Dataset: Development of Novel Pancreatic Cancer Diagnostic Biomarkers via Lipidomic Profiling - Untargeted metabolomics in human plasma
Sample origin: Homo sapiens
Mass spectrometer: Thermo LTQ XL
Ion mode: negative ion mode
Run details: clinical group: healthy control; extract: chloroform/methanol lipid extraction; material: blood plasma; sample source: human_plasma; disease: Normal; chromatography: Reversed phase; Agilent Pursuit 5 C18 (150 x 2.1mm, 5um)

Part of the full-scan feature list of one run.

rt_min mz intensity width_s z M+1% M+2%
1.29 105.0 6.8e5 11 - - -
1.29 170.9 5.0e5 10 - - -
1.29 129.0 2.7e5 6 - - -
1.36 113.0 3.4e6 9 - - -
1.36 181.0 7.7e5 7 - - -
1.36 238.9 6.1e5 9 - - -
1.36 249.0 5.7e5 5 - - -
1.36 269.0 3.7e5 11 - - -
1.36 157.0 3.7e5 6 - - -
1.36 306.9 3.1e5 4 - - -
1.36 296.9 2.7e5 5 - - -
1.37 89.0 3.0e5 9 - - -
1.42 147.0 2.8e5 4 - - -
1.42 103.0 2.2e5 3 - - -
1.45 167.0 4.6e5 7 - - -
1.45 210.8 3.0e5 11 - - -
1.45 270.8 2.0e5 2 - - -
1.46 150.9 4.5e5 14 - - -
1.46 152.9 4.2e5 14 - - -
1.46 266.8 1.7e5 2 - - -
1.49 367.2 1.4e6 4 1 18 -
1.50 129.1 5.8e5 6 - - -
1.56 160.8 1.5e6 27 - - -
1.56 162.8 1.3e6 27 - - -
1.56 197.8 6.8e5 25 - - -
1.56 195.8 5.4e5 25 - - -
1.56 199.8 3.5e5 27 - - -
1.59 369.2 6.0e5 8 - - -
1.59 164.8 4.3e5 27 - - -
1.93 420.2 5.2e6 9 1 24 -
1.93 410.2 4.0e6 20 1 23 -
1.93 412.2 1.2e6 20 1 21 -
1.93 374.2 6.1e5 10 - - -
1.93 344.0 2.4e5 76 - - -
1.97 239.1 3.9e5 8 - - -
2.15 150.9 2.2e5 28 - - -
2.15 152.9 1.9e5 32 - - -
2.15 164.9 1.4e5 7 - - -
2.18 257.8 2.3e5 28 - - -
2.18 213.0 1.3e5 7 - - -
2.26 351.1 1.8e5 8 - - -
2.28 293.2 1.7e6 9 1 17 -
2.28 329.2 5.6e5 9 - - -
2.28 191.1 4.2e5 8 - - -
2.28 331.1 1.8e5 8 - - -
2.34 255.8 2.2e5 27 - - -
2.34 219.8 1.9e5 27 - - -
2.34 221.8 1.1e5 22 - - -
2.51 164.9 1.5e5 52 - - -
2.65 91.0 2.4e5 4 - - -
2.65 267.1 1.0e5 7 - - -
2.74 119.9 4.0e4 6 - - -
2.82 113.0 1.2e6 88 - - -
2.82 175.0 2.8e5 59 - - -
2.82 181.0 2.7e5 78 - - -
2.82 170.9 1.9e5 40 - - -
2.82 105.0 1.7e5 67 - - -
2.82 238.9 1.6e5 46 - - -
2.82 213.0 1.4e5 99 - - -
2.82 242.9 1.1e5 47 - - -
2.82 265.1 9.6e4 8 - - -
2.82 141.0 8.8e4 24 - - -
2.82 169.0 8.6e4 109 - - -
2.82 232.9 7.8e4 38 - - -
2.82 228.9 7.7e4 41 - - -
2.82 173.1 7.4e4 36 - - -
2.92 233.2 2.3e5 7 - - -
3.03 91.0 3.2e5 4 - - -
3.03 215.2 9.2e4 10 - - -
3.03 250.2 7.5e4 5 - - -
3.03 159.0 7.2e4 37 - - -
3.11 321.2 9.4e4 7 - - -
3.15 239.1 1.8e5 7 - - -
3.16 311.2 1.0e5 12 - - -
3.27 459.3 4.0e5 7 - - -
3.30 449.3 2.3e5 8 - - -
3.30 454.3 7.5e4 4 - - -
3.32 391.3 5.3e6 6 1 26 3
3.32 427.3 1.1e6 6 1 24 -
3.32 429.3 3.5e5 6 1 21 -
3.32 460.3 1.0e5 5 - - -
3.34 91.0 2.2e5 13 - - -
3.36 105.0 9.1e4 22 - - -
3.37 325.2 1.3e5 10 - - -
3.37 238.9 9.1e4 22 - - -
3.37 170.9 8.1e4 22 - - -
3.40 164.9 4.8e4 9 - - -
3.41 241.2 1.4e5 6 - - -
3.42 242.9 7.1e4 22 - - -
3.42 293.2 6.5e4 5 - - -
3.42 159.0 5.0e4 9 - - -
3.43 250.1 9.3e5 6 1 15 -
3.46 343.2 6.6e4 7 - - -
3.54 323.2 5.1e5 6 - - -
3.54 313.1 2.4e5 5 - - -
3.54 277.2 1.5e5 5 - - -
3.54 315.1 8.8e4 5 - - -
3.58 249.0 1.8e5 69 - - -
3.58 339.2 1.5e5 10 - - -
3.58 316.9 8.0e4 29 - - -
